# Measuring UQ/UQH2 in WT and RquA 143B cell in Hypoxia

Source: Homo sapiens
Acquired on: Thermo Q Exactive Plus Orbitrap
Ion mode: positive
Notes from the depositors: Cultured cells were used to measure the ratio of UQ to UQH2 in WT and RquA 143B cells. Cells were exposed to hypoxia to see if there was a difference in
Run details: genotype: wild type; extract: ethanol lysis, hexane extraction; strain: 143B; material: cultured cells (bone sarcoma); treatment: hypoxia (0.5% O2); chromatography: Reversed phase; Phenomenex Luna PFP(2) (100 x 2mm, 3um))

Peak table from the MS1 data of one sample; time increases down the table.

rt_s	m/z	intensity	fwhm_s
287	835.223	3.7e4	2
287	636.631	4.4e4	3
288	653.653	3.6e4	9
288	818.584	5.9e4	5
288	802.618	3.5e4	1
288	624.617	7.4e4	4
288	644.611	6.3e4	6
288	663.275	5.3e4	3
288	663.222	4.3e4	5
288	683.605	3.9e4	3
289	663.687	3.7e4	1
289	682.607	4.4e4	5
289	839.625	3.3e4	3
289	629.608	1.0e5	1
289	658.660	9.3e4	4
289	642.642	8.4e4	2
289	603.595	4.9e4	1
289	998.288	8.7e4	2
290	822.733	6.7e4	5
290	606.618	5.4e4	7
290	643.640	3.9e4	3
290	660.618	1.6e5	3
290	878.692	5.8e4	2
290	607.526	4.2e4	2
290	646.627	6.5e4	1
290	686.631	6.0e4	2
290	823.721	4.9e4	4
291	607.543	3.7e4	1
291	922.775	6.4e4	4
291	917.659	6.3e4	3
291	799.661	3.9e4	3
291	646.643	5.9e4	3
291	647.635	3.7e4	1
291	819.587	3.5e4	1
291	923.782	4.5e4	4
291	606.545	3.6e4	2
291	777.653	3.4e4	1
292	927.726	1.0e5	3
292	659.663	4.8e4	7
292	639.658	7.7e4	12
292	849.680	6.6e4	3
292	607.552	4.9e4	3
292	878.687	4.8e4	5
292	729.527	4.0e4	5
292	620.619	3.7e4	2
292	660.655	6.1e4	2
292	928.724	5.8e4	3
292	838.618	1.3e5	4
292	817.646	1.1e5	4
292	848.664	6.6e4	5
292	764.615	6.1e4	4
292	709.387	5.8e4	4
292	893.702	3.9e4	10
293	800.653	1.6e5	4
293	815.699	1.5e5	4
293	602.601	8.8e4	3
293	705.594	8.5e4	4
293	704.570	7.4e4	5
293	832.567	7.2e4	5
293	851.679	6.2e4	6
293	858.590	4.9e4	13
293	826.703	4.0e4	2
293	661.515	3.9e4	2
293	889.690	3.6e4	10
293	605.538	1.0e5	1
293	750.635	9.8e4	3
293	728.522	9.6e4	13
293	804.582	9.0e4	7
293	722.609	9.0e4	5
293	605.611	8.3e4	3
293	791.634	8.3e4	4
293	802.636	6.9e4	4
293	842.636	6.7e4	3
293	764.520	6.3e4	5
293	647.237	6.2e4	2
293	693.560	5.0e4	6
293	730.565	4.3e4	2
293	843.623	4.1e4	2
293	765.510	3.8e4	1
293	813.693	1.3e5	7
293	839.630	6.9e4	4
293	681.414	6.0e4	2
293	760.469	5.4e4	3
293	818.589	8.4e4	6
293	846.625	4.2e4	5
293	711.402	3.7e4	2
293	823.637	1.5e5	3
293	743.566	1.0e5	6
293	806.564	1.0e5	6
293	842.742	6.8e4	5
293	826.691	5.1e4	3
293	866.669	4.4e4	3
293	803.637	4.0e4	2
294	620.523	9.6e4	2
294	740.559	7.2e4	3
294	662.649	5.0e4	3
294	659.606	5.0e4	2
294	635.503	4.5e4	2
294	765.536	3.6e4	1
294	637.632	1.3e5	5
294	878.700	4.1e4	2
294	676.646	3.5e4	3
294	658.637	1.1e5	2
294	659.617	4.9e4	1
294	730.552	3.4e4	1
294	690.541	3.4e4	6
294	630.404	5.4e4	3
295	696.627	1.2e5	4
295	642.650	5.9e4	5
295	631.116	4.8e4	2
295	891.697	4.6e4	12
295	741.536	4.2e4	2
295	807.567	3.4e4	1
295	705.582	4.6e4	3
295	648.855	3.6e4	4
295	693.686	3.3e4	4
295	727.580	1.2e5	2
295	740.531	4.1e4	4
295	722.595	4.0e4	1
296	834.221	5.2e4	3
298	728.516	6.6e4	2
298	660.673	3.6e4	6
298	840.727	3.9e4	3
298	799.662	3.7e4	3
298	660.564	5.8e4	3
298	654.639	5.0e4	10
298	802.628	3.4e4	2
298	658.651	1.1e5	8
298	668.658	9.3e4	5
298	602.613	7.2e4	4
298	865.714	5.8e4	4
299	629.617	1.0e5	2
299	659.658	4.9e4	5
300	602.618	6.4e4	1
300	698.560	1.4e5	2
300	834.703	7.6e4	1
301	607.624	1.3e5	5
301	834.681	6.8e4	2
301	701.549	4.3e4	7
302	669.537	5.9e4	3
302	679.571	3.8e4	3
303	602.613	6.6e4	2
304	609.582	1.1e5	3
304	865.706	3.9e4	3
304	627.632	9.3e4	12
304	602.620	7.3e4	2
304	861.678	6.5e4	3
304	842.603	4.9e4	2
304	858.596	4.1e4	9
304	891.703	3.6e4	16
304	870.727	3.3e4	5
304	725.545	5.9e4	5
305	617.635	5.6e4	3
305	751.559	1.4e5	4
305	788.899	4.0e4	5
305	865.720	3.9e4	1
305	862.646	8.7e4	2
305	813.671	6.2e4	2
305	603.520	5.4e4	2
305	765.512	3.3e4	1
305	834.678	1.0e5	4
305	800.658	1.1e5	4
305	750.640	6.6e4	5
305	833.573	3.7e4	33
305	815.644	1.1e5	5
305	824.661	8.5e4	3
305	799.655	6.3e4	4
305	791.634	4.9e4	5
305	802.639	4.3e4	3
305	613.027	3.9e4	3
305	843.628	3.8e4	2
305	851.679	3.7e4	7
305	864.712	5.9e4	2
305	705.590	4.9e4	5
305	611.522	4.6e4	2
306	605.540	1.4e5	2
306	728.524	9.5e4	7
306	823.633	8.0e4	5
306	818.592	7.5e4	4
306	813.616	6.8e4	4
306	903.823	4.8e4	2
306	893.708	3.9e4	11
306	895.719	3.9e4	8
306	874.794	3.7e4	7
306	612.027	1.1e5	3
306	743.568	6.1e4	9
306	740.555	5.6e4	5
306	603.522	4.1e4	7
306	830.563	3.5e4	7
306	807.567	3.3e4	6
306	602.611	7.4e4	2
306	801.661	6.1e4	4
306	848.654	3.9e4	2
306	805.588	3.4e4	4
306	819.592	3.7e4	17
308	602.617	8.6e4	5
308	660.642	4.7e4	1
308	601.615	1.2e5	11
308	864.677	4.7e4	4
308	788.882	3.9e4	2
309	605.617	1.5e5	9
309	776.660	8.0e4	1
309	798.543	4.4e4	3
309	834.587	3.8e4	2
309	802.639	3.7e4	2
309	709.528	3.7e4	2
310	665.662	6.3e4	4
310	667.692	5.3e4	4
310	680.668	3.6e4	5
311	664.659	1.3e5	4
311	666.688	1.1e5	5
311	709.513	3.7e4	5
311	862.616	4.3e4	4
311	617.590	8.5e4	7
311	776.659	7.6e4	2
311	800.663	5.7e4	2
311	646.639	4.9e4	3
311	729.546	3.5e4	2
312	722.613	7.1e4	16
312	690.196	4.3e4	2
312	727.566	1.5e5	5
312	864.664	3.9e4	3
312	826.549	3.7e4	5
312	705.128	3.7e4	3
312	728.561	9.8e4	4
312	788.898	4.0e4	7
312	835.667	3.5e4	1
312	689.200	1.1e5	3
312	661.666	4.2e4	5
312	798.531	3.7e4	2
313	726.594	8.5e4	3
313	776.635	8.1e4	2
313	743.557	4.6e4	5
313	695.700	4.7e4	8
313	608.571	4.0e4	1
313	858.596	3.5e4	18
314	798.650	7.8e4	3
314	688.601	1.5e5	4
314	650.418	4.9e4	5
314	632.416	4.4e4	5
314	800.664	5.7e4	9
314	650.873	4.1e4	1
314	632.853	3.8e4	1
315	835.670	3.9e4	3
315	864.653	4.3e4	5
315	893.705	3.8e4	20
315	826.549	3.4e4	1
315	753.566	7.3e4	8
315	798.626	6.3e4	1
315	767.572	3.8e4	59
315	628.377	7.0e4	3
316	621.640	4.4e4	4
316	824.648	4.0e4	1
316	813.617	3.8e4	3
317	842.616	4.3e4	3
317	864.672	4.8e4	4
317	882.732	3.8e4	3
317	835.702	3.8e4	3
317	798.627	6.9e4	5
317	865.696	4.0e4	6
317	729.524	3.6e4	8
318	709.513	3.8e4	3
318	737.548	3.4e4	13
318	617.633	5.6e4	2
318	644.629	4.4e4	8
319	629.627	1.0e5	12
319	776.659	8.5e4	13
319	798.652	6.2e4	2
319	608.638	6.0e4	1
319	834.594	5.5e4	14
319	824.675	4.9e4	1
319	636.636	4.9e4	5
319	722.616	4.7e4	1
319	788.897	4.4e4	12
319	607.635	3.5e4	1
319	874.792	3.3e4	16
319	864.659	5.5e4	3
319	798.534	3.9e4	2
320	680.681	4.8e4	4
320	698.617	5.1e4	3
320	709.516	3.9e4	22
320	679.679	1.5e5	5
320	700.667	3.6e4	5
320	617.646	7.2e4	2
320	608.573	5.4e4	3
320	705.590	3.8e4	9
321	617.632	6.5e4	1
321	644.620	4.2e4	3
322	798.627	5.7e4	1
322	730.580	3.6e4	16
322	644.628	4.4e4	2
323	817.651	3.5e4	5
323	834.566	4.5e4	3
323	622.638	4.6e4	1
324	813.617	4.5e4	2
324	660.658	3.7e4	2
324	798.625	5.6e4	4
324	655.669	7.1e4	7
324	776.635	6.3e4	3
324	824.645	3.7e4	2
325	686.643	9.1e4	6
325	834.597	5.1e4	1
325	722.601	3.7e4	34
325	798.533	3.7e4	4
325	824.670	4.0e4	5
325	622.652	8.8e4	4
326	629.629	9.6e4	7
326	636.643	4.1e4	3
327	776.634	8.1e4	1
327	863.674	5.9e4	2
327	600.459	4.5e4	4
327	864.655	4.2e4	6
327	620.637	3.8e4	6
327	602.621	9.3e4	45
327	606.631	7.0e4	8
327	798.538	4.9e4	4
328	863.670	4.2e4	1
329	788.898	3.6e4	3
329	842.643	3.5e4	1
329	776.636	6.3e4	1
330	817.658	3.5e4	6
330	842.623	3.4e4	2
330	776.659	7.6e4	1
331	740.551	4.0e4	31
331	646.643	7.7e4	1
331	663.684	4.7e4	9
332	622.625	4.2e4	6
332	824.666	4.1e4	5
332	819.589	3.6e4	1
332	842.644	3.6e4	2
332	858.594	3.5e4	3
332	798.626	7.2e4	4
332	798.532	3.6e4	1
332	646.651	8.3e4	3
332	826.551	4.7e4	14
332	791.639	3.5e4	6
333	776.636	6.9e4	6
333	800.642	5.2e4	14
333	621.632	3.9e4	12
334	819.580	3.7e4	13
334	874.781	3.4e4	4
335	834.578	6.1e4	28
335	804.582	5.7e4	50
335	842.627	4.3e4	3
335	666.679	9.8e4	8
335	629.630	8.3e4	6
335	622.642	5.2e4	3
335	894.724	4.2e4	2
336	895.722	4.6e4	19
336	667.682	4.4e4	7
336	617.644	8.0e4	63
336	920.757	3.8e4	9
336	638.670	1.2e5	7
337	895.734	4.3e4	1
337	864.652	3.9e4	6
337	921.755	3.6e4	15
337	704.564	3.4e4	8
337	862.627	5.7e4	54
338	606.630	8.1e4	6
338	646.639	7.1e4	15
338	644.628	5.9e4	26
338	798.543	4.2e4	3
338	776.658	8.0e4	6
338	642.659	7.9e4	72
338	863.675	6.5e4	16
338	606.616	5.0e4	1
338	800.643	4.5e4	1
338	864.654	4.3e4	8
338	622.644	3.7e4	1
339	842.645	3.6e4	3
339	798.531	3.5e4	2
340	603.526	3.8e4	26
340	896.734	5.2e4	6
341	776.661	7.2e4	4
341	817.655	4.0e4	20
341	824.667	4.1e4	11
341	776.636	6.8e4	2
341	798.626	6.6e4	1
341	800.643	5.5e4	3
341	639.648	3.7e4	9
341	606.630	5.3e4	3
343	892.556	9.3e4	3
343	638.643	5.9e4	5
343	709.541	4.5e4	2
343	788.898	3.8e4	22
344	798.650	6.6e4	6
345	624.615	4.0e4	1
345	709.545	5.7e4	5
345	813.598	5.5e4	29
345	603.527	3.5e4	8
345	646.648	4.6e4	2
346	776.637	7.3e4	5
346	800.643	4.6e4	4
346	624.623	4.3e4	5
346	722.508	4.0e4	17
346	763.218	1.0e5	6
346	798.541	4.5e4	2
346	764.217	3.9e4	5
346	842.629	3.6e4	3
346	705.595	3.4e4	42
